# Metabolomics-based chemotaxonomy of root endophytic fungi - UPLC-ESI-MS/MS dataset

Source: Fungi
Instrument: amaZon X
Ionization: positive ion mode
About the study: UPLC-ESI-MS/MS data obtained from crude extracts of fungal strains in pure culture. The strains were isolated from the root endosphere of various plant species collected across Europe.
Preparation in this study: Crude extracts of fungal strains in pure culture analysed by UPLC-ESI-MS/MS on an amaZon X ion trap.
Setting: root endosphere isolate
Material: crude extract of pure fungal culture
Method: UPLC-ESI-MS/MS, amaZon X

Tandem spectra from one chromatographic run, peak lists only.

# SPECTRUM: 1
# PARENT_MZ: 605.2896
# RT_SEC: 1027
m/z (Th)      norm. int.
253.1157      396
269.1495      999
293.1716      439
313.1723      611
349.1157      398
362.9878      404
436.8713      447
437.0910      392
454.4906      814
483.1601      866
517.2584      974
523.2749      444
537.0842      422
553.9600      398
557.2275      703
558.2664      437
559.0089      604
561.4014      400
562.8029      555
586.4944      463
587.2013      515
603.5229      444

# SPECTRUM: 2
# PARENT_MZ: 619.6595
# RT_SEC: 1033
m/z (Th)      norm. int.
183.0090      155
244.0843      148
277.0461      169
278.9284      134
339.0134      221
439.1303      147
448.0217      191
457.2415      999
458.1585      356
493.3967      150
503.3132      245
528.3970      172
532.7092      246
536.3253      273
575.0409      212
575.4464      259
599.8507      135
600.3450      213
601.4703      295
602.4656      296
603.0880      157
605.4908      149

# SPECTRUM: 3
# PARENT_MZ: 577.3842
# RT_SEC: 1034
m/z (Th)      norm. int.
245.0524      380
294.9323      253
301.3669      255
313.1983      301
321.1472      423
339.2269      385
349.3302      230
373.0530      255
393.9865      329
405.0975      395
455.0844      229
472.1155      265
493.0818      227
521.6780      224
531.2375      209
534.1470      227
550.9595      224
558.4415      560
559.2633      999
560.1793      221
563.8660      346
575.3417      607

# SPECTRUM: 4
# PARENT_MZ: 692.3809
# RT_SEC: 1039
m/z (Th)      norm. int.
393.1939      31
549.4210      784
550.4131      322
551.4270      999
552.4247      141
673.5255      62

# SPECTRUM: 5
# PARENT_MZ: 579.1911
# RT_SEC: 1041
m/z (Th)      norm. int.
226.8971      211
259.1470      378
265.1722      999
270.9907      251
312.9905      396
336.2405      216
397.1158      307
405.9300      302
509.2411      236
531.0530      343
532.2317      454
533.2725      311
534.1804      247
536.1472      271
554.1476      234
554.6472      290
559.3810      752
560.1743      486
560.3096      208
563.3356      482
564.4596      403
577.3977      426

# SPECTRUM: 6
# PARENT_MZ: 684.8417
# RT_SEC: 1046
m/z (Th)      norm. int.
282.1223      60
630.6092      37
636.4661      33
648.5814      117
649.7068      51
666.6634      999
667.6551      570

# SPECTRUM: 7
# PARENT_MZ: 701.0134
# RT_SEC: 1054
m/z (Th)      norm. int.
282.1060      69
635.5287      37
646.6033      73
664.6500      156
665.5775      81
680.7797      37
682.6258      999
683.6725      535

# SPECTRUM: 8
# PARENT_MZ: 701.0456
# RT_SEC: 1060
m/z (Th)      norm. int.
282.1544      85
434.0234      37
621.3268      48
634.5761      38
646.6490      47
664.5922      142
665.5789      138
682.6325      999
683.6476      524

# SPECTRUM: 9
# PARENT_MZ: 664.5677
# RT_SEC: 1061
m/z (Th)      norm. int.
495.0950      267
496.1591      55
512.3342      46
520.3087      53
523.4061      999
524.4613      429
549.2476      47
550.1868      56
551.1707      389
551.5195      104
552.2675      173
584.3039      46
605.5786      41
607.3202      964
607.8221      56
608.3640      318
609.3088      108

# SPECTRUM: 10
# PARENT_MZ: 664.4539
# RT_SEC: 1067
m/z (Th)      norm. int.
334.0846      34
335.9220      46
455.1781      35
495.0087      115
495.1866      84
496.2134      153
521.3293      35
523.4021      789
524.4196      210
545.2720      37
550.1581      46
551.1750      629
551.7033      48
552.1764      254
553.1893      54
573.5220      46
607.3810      999
607.7096      44
608.3535      327
608.9626      35
609.3711      78
642.2629      32

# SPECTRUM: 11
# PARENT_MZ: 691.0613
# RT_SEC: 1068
m/z (Th)      norm. int.
350.0529      34
407.2143      41
433.0543      53
549.4138      999
550.4563      409
551.3424      37
571.2804      348
571.4058      91
572.2756      55
579.3035      31
600.0181      30
671.5802      51

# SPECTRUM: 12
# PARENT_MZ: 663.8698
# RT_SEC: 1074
m/z (Th)      norm. int.
336.0239      73
490.2091      49
495.1220      524
496.0786      138
496.2433      72
523.2187      188
523.4639      252
550.3054      76
551.2142      999
552.0662      334
552.3668      58
595.9595      55
607.3168      995
607.7310      87
608.3115      278
621.0030      63
632.5544      58
637.4174      94
646.2598      74
647.3801      52
647.6281      52
648.3171      90

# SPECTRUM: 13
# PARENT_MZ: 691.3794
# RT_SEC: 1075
m/z (Th)      norm. int.
245.0845      81
368.1468      58
546.8655      65
548.4619      70
549.3936      999
549.8575      60
550.3770      504
551.4663      684
571.2990      298
572.2881      134
573.3984      114
590.7720      59
593.3031      54
599.9758      83
607.7411      56
611.2952      117
620.1805      79
626.7645      61
640.5219      59
642.6482      47
646.2412      85
653.6823      88

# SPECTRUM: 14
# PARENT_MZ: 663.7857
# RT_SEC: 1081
m/z (Th)      norm. int.
335.8348      34
379.0851      57
425.0262      42
459.0219      59
472.5312      43
489.2095      61
495.0679      268
496.0749      31
523.3658      288
544.0221      39
551.1703      779
552.2612      412
605.3346      37
606.9623      35
607.3585      999
607.7618      81
608.3213      324
623.7719      48
635.1161      31
636.3347      38

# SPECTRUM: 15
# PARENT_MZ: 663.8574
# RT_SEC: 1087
m/z (Th)      norm. int.
308.9976      30
331.9281      35
438.1183      72
438.9905      45
495.1151      349
496.1306      241
511.6842      34
523.3403      144
549.1808      44
551.2799      999
552.2321      356
573.6246      47
607.3237      684
608.3240      255
632.0530      36
639.7041      154
647.2270      41

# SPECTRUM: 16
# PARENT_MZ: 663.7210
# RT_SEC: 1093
m/z (Th)      norm. int.
474.8466      51
475.7722      45
493.3476      57
494.1165      69
495.1618      197
495.9312      60
496.1570      130
522.8664      52
523.3262      55
549.1724      47
551.2881      756
552.1442      201
552.3792      61
564.5226      53
604.7651      54
607.3320      999
608.3153      250
618.2720      46
634.9913      46
647.3324      162
648.3031      78
661.2169      52

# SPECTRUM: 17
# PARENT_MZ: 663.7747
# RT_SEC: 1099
m/z (Th)      norm. int.
336.0553      80
491.2056      95
491.8726      76
495.1751      439
496.0860      100
496.7391      135
549.2052      67
551.2363      841
552.2145      140
552.5208      100
564.0867      59
592.4290      68
605.3994      69
607.3489      999
607.8535      51
608.1556      73
608.4763      319
617.2203      97
639.3989      69
644.7410      50
647.3924      230
649.2122      92

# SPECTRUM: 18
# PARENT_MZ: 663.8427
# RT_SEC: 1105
m/z (Th)      norm. int.
348.7405      86
439.8967      60
467.9281      47
469.8674      68
473.3371      94
483.5532      43
495.1539      320
496.0454      179
496.3073      64
507.8385      44
523.4906      76
551.2224      786
552.2482      452
553.1315      68
566.1779      40
607.2803      999
607.6942      154
608.3854      292
634.4593      43
637.0900      66
640.3975      43
648.2620      50

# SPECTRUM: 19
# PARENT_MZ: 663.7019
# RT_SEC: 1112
m/z (Th)      norm. int.
415.0220      58
418.9628      69
438.9038      64
454.0135      55
489.5217      64
494.3976      58
495.0947      230
495.3671      75
496.1873      49
528.8031      66
533.6471      47
551.2419      999
551.6062      130
552.2328      193
565.3745      46
606.6490      72
607.3326      859
608.2828      406
617.0595      47
638.3340      53
647.3295      94
655.5848      52

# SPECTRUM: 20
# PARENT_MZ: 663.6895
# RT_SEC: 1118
m/z (Th)      norm. int.
335.7755      54
452.8966      60
472.8032      60
474.8032      107
495.1537      321
496.1088      243
510.3450      52
510.8569      70
515.0723      87
522.6467      58
551.1654      999
552.2382      313
606.0913      50
607.2833      470
607.4735      102
608.3639      344
616.0216      50
636.6285      49
637.2407      61
647.3967      94
649.3030      71
660.7278      90

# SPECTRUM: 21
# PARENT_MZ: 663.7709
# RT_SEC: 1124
m/z (Th)      norm. int.
273.8971      60
316.0843      40
333.8658      62
418.9904      94
438.9281      46
489.4705      57
490.9902      49
495.0529      430
496.0742      253
549.3025      42
551.2288      719
551.6571      85
552.3021      361
552.8702      45
607.3258      999
608.3214      462
618.0549      61
622.2097      39
636.0526      69
640.3663      42
645.8032      96
647.3665      54

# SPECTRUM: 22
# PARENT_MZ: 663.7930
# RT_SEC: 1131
m/z (Th)      norm. int.
336.0474      55
342.0215      65
420.0844      51
449.1784      62
473.5592      68
476.2718      84
490.4909      59
490.8382      65
492.5857      60
495.0568      130
495.2324      50
496.0944      285
551.0946      505
551.2734      205
552.2000      485
607.3236      999
608.2888      600
628.1830      60
638.4747      55
640.8051      61
647.3519      49
648.4438      101

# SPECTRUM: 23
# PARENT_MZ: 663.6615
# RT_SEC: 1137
m/z (Th)      norm. int.
494.7785      62
495.1821      276
496.1870      150
504.0527      41
506.3029      36
523.2720      47
523.5610      53
550.8982      74
551.2548      999
552.1056      227
563.6154      37
586.9272      62
607.3384      766
608.2938      288
609.7099      42
618.0529      51
638.4622      56
638.9902      39
642.0844      79
642.8661      38
661.7719      52
662.1192      45

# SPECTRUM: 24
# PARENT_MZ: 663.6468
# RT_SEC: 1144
m/z (Th)      norm. int.
439.0529      53
469.8029      88
495.0614      437
495.3154      49
496.0350      66
551.1555      828
551.8853      65
552.1024      193
552.2612      59
552.5209      45
607.2891      999
608.2855      58
608.6194      87
639.9343      39
